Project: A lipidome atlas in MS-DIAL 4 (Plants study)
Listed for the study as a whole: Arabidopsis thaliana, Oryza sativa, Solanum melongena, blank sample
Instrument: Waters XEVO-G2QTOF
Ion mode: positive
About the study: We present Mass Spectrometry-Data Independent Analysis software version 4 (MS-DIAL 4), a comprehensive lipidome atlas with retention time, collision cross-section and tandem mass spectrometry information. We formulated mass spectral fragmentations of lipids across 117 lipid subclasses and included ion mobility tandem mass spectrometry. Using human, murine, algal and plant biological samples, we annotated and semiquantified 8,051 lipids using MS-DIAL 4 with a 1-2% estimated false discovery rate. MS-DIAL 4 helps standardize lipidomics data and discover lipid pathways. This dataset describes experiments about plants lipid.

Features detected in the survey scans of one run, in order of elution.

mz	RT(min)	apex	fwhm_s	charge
681.6323	10.39	6.4e2	7	-
128.1058	10.39	5.2e2	8	-
1051.9312	10.39	4.0e2	9	-
892.7859	10.39	3.9e2	8	-
613.5726	10.39	3.7e2	6	-
118.0830	10.39	3.3e2	5	-
371.3218	10.39	3.0e2	9	-
1002.9295	10.41	1.1e3	8	-
1003.7229	10.41	7.6e2	6	-
915.8539	10.41	7.6e2	5	-
251.1874	10.41	7.4e2	7	-
917.7996	10.41	5.1e2	8	-
199.1665	10.41	4.9e2	8	-
444.4127	10.41	4.8e2	10	-
758.5759	10.41	2.8e2	3	-
953.8880	10.43	1.2e3	7	-
1030.9331	10.43	6.8e2	4	-
795.7524	10.43	4.1e2	8	-
917.8105	10.43	3.9e2	8	-
824.8146	10.44	9.6e2	4	-
1574.4264	10.44	4.2e2	1	-
485.4328	10.44	3.9e2	6	-
955.8893	10.44	6.5e2	5	-
413.2716	10.44	5.8e2	4	-
1003.9381	10.44	5.7e2	10	-
874.8298	10.44	4.6e2	14	1
850.8518	10.44	3.5e2	5	-
237.1728	10.44	2.7e2	12	-
1014.9252	10.45	2.2e3	7	-
1001.9206	10.45	1.2e3	7	-
1029.9462	10.45	9.2e2	6	-
990.9055	10.45	8.4e2	3	-
939.8909	10.45	7.1e2	3	-
151.0969	10.45	6.9e2	9	-
988.9258	10.45	2.2e3	1	-
1015.9137	10.45	1.5e3	4	1
998.9153	10.45	6.5e2	5	-
705.7294	10.45	5.3e2	1	-
167.0358	10.45	6.8e2	33	-
428.3783	10.45	4.2e2	8	-
1056.9596	10.45	3.7e2	7	-
188.9573	10.46	1.2e3	4	-
449.3399	10.46	6.3e2	5	-
1012.9148	10.46	5.3e2	2	-
205.0857	10.46	3.8e2	2	-
444.4047	10.46	3.6e2	3	-
704.7302	10.46	1.2e3	2	-
121.1236	10.46	9.2e2	48	-
171.1486	10.46	8.2e2	7	-
114.0896	10.46	6.1e2	1	-
129.0655	10.46	3.6e2	2	-
795.7404	10.46	3.5e2	3	-
784.7854	10.47	1.9e3	2	-
785.8009	10.47	1.0e3	1	-
436.3454	10.47	3.9e2	2	-
483.4994	10.47	3.9e2	3	-
429.3775	10.47	3.1e2	2	-
128.1118	10.47	3.0e2	2	-
938.8686	10.47	2.7e3	5	1
851.8222	10.47	7.5e2	2	-
1128.9273	10.47	5.4e2	2	1
413.2627	10.47	5.0e2	2	-
419.3229	10.47	3.9e2	2	-
163.1318	10.47	2.7e2	4	-
111.0924	10.48	1.0e3	2	-
483.4893	10.48	6.2e2	2	-
963.9086	10.48	3.8e2	2	-
500.5189	10.48	3.5e2	2	-
139.1242	10.48	2.8e2	4	-
992.8929	10.48	2.7e2	2	-
149.9323	10.48	1.3e3	71	-
872.5628	10.48	5.1e2	2	-
393.2917	10.48	4.7e2	4	-
1010.8962	10.48	4.4e2	2	-
1000.9166	10.48	3.8e2	3	-
241.2038	10.48	3.8e2	2	-
103.1137	10.49	6.5e2	3	-
156.1126	10.49	5.3e2	2	-
114.0969	10.49	4.5e2	3	-
125.1052	10.49	3.8e2	3	-
875.8487	10.49	3.1e2	5	-
279.1599	10.49	1.2e3	16	-
1128.9105	10.49	7.9e2	2	1
449.3325	10.49	6.4e2	6	-
991.8926	10.49	4.4e2	2	-
707.7397	10.49	3.4e2	1	-
234.0550	10.49	3.2e2	8	-
893.5434	10.50	8.6e2	3	-
734.7611	10.50	7.3e2	3	-
1055.9710	10.50	3.1e2	2	-
420.3270	10.50	3.0e2	5	-
733.7490	10.50	4.9e2	2	-
371.3098	10.50	4.0e2	2	-
825.7878	10.50	3.8e2	1	-
428.3753	10.50	3.1e2	3	-
989.9184	10.50	9.2e2	4	-
871.5759	10.50	8.9e2	3	1
998.8955	10.50	7.2e2	2	-
980.8913	10.50	5.8e2	2	-
128.1088	10.50	4.6e2	4	-
999.9136	10.50	4.5e2	3	-
1342.4258	10.50	3.7e2	2	-
1054.9843	10.50	2.9e2	3	-
226.1737	10.50	2.9e2	3	-
965.8498	10.51	5.8e2	7	1
852.8217	10.51	4.8e2	2	-
128.1056	10.51	3.7e2	4	-
280.1674	10.51	3.2e2	4	-
982.8644	10.51	3.2e2	2	-
328.3218	10.51	3.0e2	3	-
1013.9289	10.51	2.4e3	5	-
1028.9358	10.51	8.3e2	6	-
171.1523	10.51	8.0e2	2	-
228.1971	10.51	7.2e2	3	-
241.2016	10.51	5.5e2	2	-
694.7413	10.52	1.4e3	3	-
734.7770	10.52	9.1e2	3	-
979.9010	10.52	9.0e2	2	-
991.8697	10.52	5.8e2	3	-
676.7007	10.52	5.7e2	4	-
118.0865	10.52	3.3e2	4	-
1369.4135	10.52	3.2e2	2	-
718.7561	10.53	1.3e3	2	-
962.8732	10.53	1.2e3	2	-
1341.3868	10.53	1.1e3	4	-
707.7444	10.53	5.9e2	2	-
735.7675	10.53	4.9e2	4	-
234.0586	10.53	2.9e2	2	-
733.7636	10.53	9.0e2	4	-
668.7190	10.53	4.4e2	2	-
675.7033	10.54	1.3e3	5	-
1016.9302	10.54	9.0e2	2	-
167.0337	10.54	6.9e2	6	-
1002.9248	10.54	5.6e2	2	-
449.3524	10.54	5.4e2	3	-
708.7326	10.54	3.0e2	3	-
401.2200	10.54	2.7e2	5	-
694.7358	10.54	1.5e3	2	-
1028.9550	10.54	8.1e2	6	-
1315.3878	10.54	4.9e2	3	-
187.1297	10.54	4.6e2	1	-
1343.4036	10.54	4.2e2	4	-
142.1233	10.54	3.0e2	2	-
940.8907	10.54	2.8e2	2	-
992.8637	10.54	5.8e2	2	-
1368.4227	10.54	5.8e2	1	-
428.3856	10.54	5.4e2	2	-
963.8958	10.54	4.1e2	1	-
976.8974	10.54	3.4e2	3	-
1315.4111	10.54	3.2e2	3	1
888.8513	10.55	2.3e3	6	-
667.7173	10.55	1.8e3	5	-
371.3169	10.55	7.5e2	4	-
1015.9160	10.55	6.7e2	2	-
890.8635	10.55	4.3e2	3	-
980.9250	10.55	3.6e2	4	-
784.5968	10.55	3.2e2	4	-
667.7064	10.55	1.3e3	4	-
889.8339	10.55	8.2e2	2	-
914.8441	10.55	6.2e2	2	-
714.5084	10.55	4.8e2	3	-
125.1059	10.55	4.8e2	3	-
925.8747	10.55	2.8e2	2	-
874.8385	10.56	2.3e3	5	1
419.3161	10.56	7.6e2	10	-
901.8485	10.56	6.2e2	8	-
900.8624	10.56	5.6e2	3	-
444.4019	10.56	5.6e2	2	-
1001.9313	10.56	5.0e2	1	-
545.4999	10.56	4.4e2	3	-
537.4418	10.56	3.5e2	3	-
428.3762	10.56	3.3e2	2	-
234.0535	10.56	3.1e2	9	-
894.5363	10.56	2.8e2	2	-
967.9009	10.56	6.4e2	4	-
871.5685	10.57	1.2e3	8	-
413.2687	10.57	5.1e2	11	-
880.8300	10.57	3.7e2	5	-
128.1122	10.57	3.6e2	2	-
891.7789	10.57	2.9e2	2	-
650.6912	10.57	2.9e2	2	-
427.3767	10.57	1.4e3	18	-
929.8599	10.57	6.2e2	10	-
450.3469	10.57	6.2e2	6	-
707.7250	10.57	5.8e2	5	-
992.8506	10.57	4.1e2	5	-
103.1127	10.57	4.1e2	5	-
1058.9693	10.57	3.8e2	2	-
139.1243	10.57	3.5e2	2	-
280.1623	10.57	3.3e2	2	-
156.1116	10.57	2.8e2	2	-
928.8737	10.58	2.2e3	10	-
536.4297	10.58	1.0e3	2	-
1027.9332	10.58	7.2e2	11	-
142.1237	10.58	2.7e2	2	-
392.2871	10.58	2.4e3	49	-
962.8959	10.58	6.5e2	1	-
900.8410	10.58	5.9e2	5	-
975.7025	10.58	5.8e2	5	-
393.2840	10.58	5.5e2	2	-
